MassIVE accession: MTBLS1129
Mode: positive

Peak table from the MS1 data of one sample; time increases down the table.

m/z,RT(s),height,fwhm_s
129.979,182,3.3e3,89
652.025,182,4.8e3,2
535.555,182,4.5e3,3
591.360,182,3.1e3,2
553.948,182,2.8e3,2
629.316,182,2.6e3,2
783.851,182,6.1e3,3
257.975,182,4.0e3,5
141.000,183,6.2e3,77
134.117,183,3.7e3,50
282.907,183,2.6e3,7
73.532,184,2.8e3,111
520.600,184,2.6e3,2
689.512,184,2.0e4,2
689.110,184,1.9e4,2
689.710,184,1.2e4,2
539.791,184,6.0e3,2
540.042,184,5.2e3,2
862.132,184,4.8e3,2
877.457,184,4.4e3,5
450.226,184,3.8e3,5
861.385,184,1.5e4,2
861.135,184,1.5e4,2
688.911,184,1.1e4,2
860.881,184,7.3e3,2
558.273,185,5.9e3,2
817.938,185,3.7e3,2
481.235,185,6.6e3,2
427.482,185,3.6e3,3
556.989,185,1.4e4,2
427.732,185,3.2e3,3
652.412,185,1.6e4,2
657.365,185,8.9e3,2
569.635,185,3.2e3,3
675.105,186,1.8e4,2
674.905,186,1.6e4,2
843.627,186,1.4e4,2
675.307,186,1.3e4,2
843.372,186,1.2e4,2
675.502,186,8.5e3,3
674.701,186,8.0e3,2
843.120,186,7.0e3,2
698.107,186,4.9e3,2
698.304,186,3.5e3,2
872.384,186,3.4e3,2
697.910,186,3.4e3,2
326.068,186,3.2e3,2
872.633,186,3.0e3,2
698.507,186,2.7e3,2
697.710,186,2.6e3,2
675.510,186,7.3e3,3
539.294,186,3.7e3,2
443.009,186,3.3e3,2
301.076,186,2.8e3,37
726.342,187,9.3e3,2
497.211,187,3.5e3,3
243.206,187,1.4e4,2
185.115,187,3.7e3,4
278.027,187,2.7e3,20
470.762,187,1.2e4,2
675.630,187,3.1e3,2
422.551,187,3.1e3,2
255.945,188,1.2e4,8
912.502,188,3.1e3,3
696.433,188,8.2e3,2
348.721,188,2.8e3,2
317.489,188,2.7e3,3
273.166,189,1.4e4,4
701.388,189,4.3e3,2
717.668,189,3.0e3,3
239.966,189,6.7e3,8
713.421,189,5.9e3,2
257.975,189,4.1e3,10
717.575,189,3.1e3,3
357.215,189,2.7e3,3
724.339,189,2.7e3,2
229.140,189,1.4e4,6
301.070,189,2.7e3,11
260.185,190,9.2e3,2
217.107,190,6.8e3,3
572.831,190,5.1e3,2
173.079,190,3.4e3,3
90.526,190,3.8e3,106
204.105,190,6.9e3,2
282.907,191,2.7e3,1
612.882,191,8.7e3,2
740.461,191,5.4e3,2
185.114,191,3.9e3,5
370.736,191,3.2e3,2
745.414,191,3.0e3,2
503.785,193,5.9e3,3
671.045,193,2.7e3,2
503.536,193,5.4e3,2
188.069,193,3.7e3,4
239.966,193,6.4e3,18
218.974,193,3.8e3,25
619.340,193,3.0e3,2
271.117,194,5.0e3,2
199.188,194,3.9e3,179
126.989,194,4.0e3,11
392.747,194,3.1e3,2
401.262,194,3.0e3,2
671.844,195,2.6e3,2
472.021,195,1.1e4,2
156.041,195,7.4e3,120
411.002,195,6.8e3,2
171.060,195,3.0e3,2
446.011,195,2.7e3,2
633.336,196,1.1e4,2
367.042,196,5.7e3,3
389.022,196,3.6e3,2
200.037,196,3.4e3,2
563.806,196,3.2e3,2
660.293,196,3.1e3,2
652.311,196,3.0e3,2
197.036,196,2.8e3,2
445.087,196,2.8e3,2
440.530,196,2.7e3,2
301.075,196,2.6e3,37
427.885,196,1.3e4,2
641.321,196,1.0e4,2
259.199,196,1.7e4,2
423.275,196,4.6e3,2
82.014,196,4.5e3,119
414.762,196,3.6e3,2
169.043,196,3.5e3,4
149.046,197,3.6e3,2
553.780,197,2.9e3,2
203.063,198,8.7e3,4
167.548,198,4.2e3,8
299.109,198,1.5e4,2
215.092,198,4.1e3,38
315.077,198,2.7e3,2
406.653,198,7.7e3,2
445.291,198,5.6e3,2
257.975,198,3.5e3,5
736.381,199,4.1e3,2
666.849,199,3.1e3,2
436.773,199,3.1e3,2
447.767,199,3.1e3,2
872.539,199,2.6e3,2
712.295,199,4.1e3,3
326.229,199,3.9e3,2
744.681,199,2.6e3,3
272.936,199,7.1e3,3
944.179,199,4.5e3,4
906.189,199,3.9e3,2
857.470,199,3.7e3,5
870.009,199,2.7e3,4
869.819,199,2.7e3,3
651.131,200,1.9e4,4
769.613,200,1.8e4,3
651.288,200,1.0e4,3
247.086,200,9.9e3,2
772.603,200,6.7e3,3
232.927,200,6.0e3,134
712.012,200,5.9e3,6
940.410,200,5.6e3,6
846.568,200,5.2e3,4
944.065,200,4.7e3,5
664.609,200,4.3e3,2
996.506,200,3.6e3,4
651.444,200,3.4e3,2
944.404,200,3.2e3,5
706.973,200,3.1e3,3
818.948,200,2.9e3,2
942.520,200,2.7e3,3
939.849,200,2.0e4,4
939.740,200,1.7e4,4
705.559,200,1.3e4,4
846.471,200,9.1e3,5
830.593,200,7.4e3,4
712.152,200,6.7e3,4
849.862,200,6.2e3,4
944.288,200,4.2e3,4
708.388,200,3.7e3,3
848.367,200,3.4e3,2
713.836,200,3.1e3,4
604.551,200,3.0e3,4
771.430,200,3.0e3,2
705.644,200,6.7e3,3
772.784,200,5.8e3,4
767.008,200,5.0e3,3
714.730,200,4.7e3,4
713.954,200,3.6e3,3
858.410,201,4.4e3,2
858.609,201,3.7e3,2
940.519,201,3.2e3,5
858.814,201,2.9e3,1
467.300,201,6.6e3,2
846.673,201,4.2e3,3
715.342,201,3.4e3,3
458.791,201,3.1e3,1
746.519,201,2.8e3,1
240.150,201,1.8e4,2
715.508,201,4.6e3,2
257.979,201,3.6e3,4
857.574,201,3.1e3,3
895.625,201,2.7e3,2
940.183,201,1.5e4,5
848.265,201,4.2e3,2
678.849,201,3.4e3,2
703.268,201,2.8e3,2
940.072,202,1.9e4,4
940.296,202,1.1e4,5
279.092,202,6.9e3,115
942.394,202,9.8e3,2
257.135,202,2.9e3,2
641.249,202,5.5e3,2
887.891,202,4.5e3,2
999.070,202,3.9e3,5
641.914,202,3.9e3,2
481.188,202,3.6e3,2
481.438,202,2.7e3,1
324.177,203,3.0e3,2
888.111,203,2.8e3,3
998.877,203,7.3e3,3
489.311,203,6.8e3,2
491.791,203,3.9e3,2
341.130,203,2.9e3,2
169.045,203,2.7e3,30
830.355,203,1.5e4,4
755.051,203,1.3e4,3
922.395,203,9.5e3,2
830.859,203,5.0e3,3
922.954,203,4.5e3,3
999.000,203,4.1e3,3
760.592,203,3.9e3,2
274.198,203,2.9e3,2
830.459,204,1.4e4,3
830.559,204,1.2e4,3
922.507,204,1.2e4,3
755.144,204,1.2e4,3
922.617,204,1.1e4,3
830.660,204,1.0e4,3
922.842,204,6.7e3,4
692.216,204,5.8e3,3
270.181,204,4.1e3,2
805.924,204,3.7e3,2
754.965,204,1.3e4,3
991.313,204,6.6e3,6
758.570,204,4.1e3,18
692.385,204,3.5e3,3
991.562,204,2.9e3,3
932.884,204,6.1e3,2
655.338,204,5.0e3,3
167.548,204,4.1e3,33
268.087,204,3.5e3,2
167.551,205,3.7e3,3
257.975,205,3.2e3,3
511.328,205,6.7e3,2
991.497,205,4.0e3,3
513.806,205,3.2e3,2
203.063,206,1.2e4,3
978.409,206,2.6e3,3
873.940,206,4.6e3,3
805.182,206,4.4e3,2
991.507,206,3.4e3,3
978.490,206,2.7e3,4
255.945,207,1.1e4,6
535.822,207,3.0e3,2
533.343,207,6.1e3,2
56.966,208,2.7e3,114
256.954,208,2.6e3,32
775.357,208,1.4e4,3
721.291,208,3.2e3,3
723.799,208,1.1e4,4
723.935,208,8.7e3,3
555.352,208,6.2e3,2
724.073,208,6.0e3,3
557.831,208,3.3e3,2
229.139,209,7.1e3,3
304.248,209,6.5e3,2
678.628,209,6.0e3,3
775.499,209,1.1e4,3
835.154,209,9.1e3,2
904.669,209,5.1e3,2
577.369,210,5.5e3,2
331.210,210,7.8e3,4
759.580,210,3.1e3,4
98.983,210,3.0e3,2
198.941,211,1.4e4,1
316.054,211,1.4e4,2
188.919,211,9.4e3,1
280.098,211,7.4e3,2
231.908,211,6.1e3,33
216.950,211,2.9e3,27
255.942,211,1.2e4,4
690.046,212,1.3e4,2
689.879,212,1.1e4,3
827.854,212,1.0e4,2
827.651,212,8.2e3,2
690.384,212,7.7e3,2
828.256,212,6.6e3,5
599.379,212,4.9e3,1
696.367,212,2.7e3,4
828.056,212,8.6e3,4
257.979,212,3.5e3,2
675.537,212,2.7e3,2
193.130,213,3.8e3,2
679.356,213,2.7e3,2
712.048,213,1.1e4,2
621.391,213,3.9e3,2
648.769,214,1.2e4,2
629.797,214,5.0e3,2
640.777,214,2.8e3,2
255.945,214,1.1e4,24
643.404,214,3.2e3,1
690.053,215,7.3e3,3
828.048,215,5.4e3,2
209.202,215,2.9e3,3
278.027,215,2.6e3,28
165.046,215,5.7e3,94
706.869,216,1.4e4,2
725.846,216,4.2e3,2
489.555,216,3.6e3,2
476.908,216,1.7e4,2
714.857,216,1.5e4,2
613.342,216,9.6e3,2
471.914,216,3.0e3,1
733.829,216,2.8e3,2
236.168,216,5.2e3,5
257.975,216,3.4e3,7
126.989,217,3.7e3,20
149.060,217,1.2e4,3
81.521,217,1.0e4,93
239.969,217,5.9e3,3
725.552,217,2.9e3,4
687.432,217,2.8e3,2
199.130,217,4.2e3,1
295.050,217,3.8e3,2
61.008,217,3.6e3,97
646.827,218,7.4e3,2
646.574,218,8.4e3,3
646.324,218,5.7e3,3
861.759,218,3.7e3,2
312.152,218,3.7e3,2
759.569,218,3.7e3,10
709.440,218,3.0e3,2
371.264,219,3.3e3,21
703.573,219,4.0e3,25
199.188,219,3.8e3,19
239.966,219,6.4e3,7
331.204,219,5.2e3,2
218.151,219,4.0e3,18
798.934,220,4.2e3,3
273.955,220,3.5e3,15
493.651,220,2.9e3,2
124.086,220,4.6e3,57
799.437,220,4.6e3,2
218.977,220,2.8e3,3
799.100,221,6.9e3,2
959.122,221,3.1e3,2
282.907,221,2.7e3,8
523.003,222,3.2e3,2
327.214,223,8.4e3,2
343.181,223,5.7e3,2
172.093,223,3.3e3,2
218.974,223,3.3e3,5
538.009,223,2.9e3,1
337.226,225,6.8e3,2
567.028,225,3.3e3,2
326.085,225,6.2e3,2
732.555,225,4.3e3,5
185.113,226,3.7e3,11
273.951,226,3.5e3,3
257.979,226,3.2e3,7
581.704,226,2.7e3,2
724.514,226,2.6e3,3
914.292,226,2.8e3,2
761.746,226,3.3e3,3
913.890,227,2.9e3,2
342.264,227,1.7e4,2
385.147,227,1.8e4,2
239.969,227,5.8e3,6
759.572,229,6.1e3,12
204.173,229,3.9e3,2
478.327,229,2.7e3,19
787.614,229,3.7e3,4
676.797,230,6.2e3,1
657.823,230,4.3e3,2
315.179,230,3.0e3,2
255.010,230,2.7e3,23
758.569,230,1.4e4,25
808.574,230,3.0e3,4
950.559,231,6.2e3,3
398.761,231,4.8e3,22
950.793,231,4.7e3,5
399.769,231,4.4e3,27
781.554,231,3.4e3,2
239.966,232,4.5e3,3
882.738,232,3.5e3,3
788.600,232,2.7e3,2
870.221,232,2.7e3,2
780.549,233,7.0e3,14
804.427,233,3.8e3,3
724.528,233,4.6e3,8
734.566,234,4.8e3,7
986.159,234,4.2e3,3
837.433,234,3.3e3,2
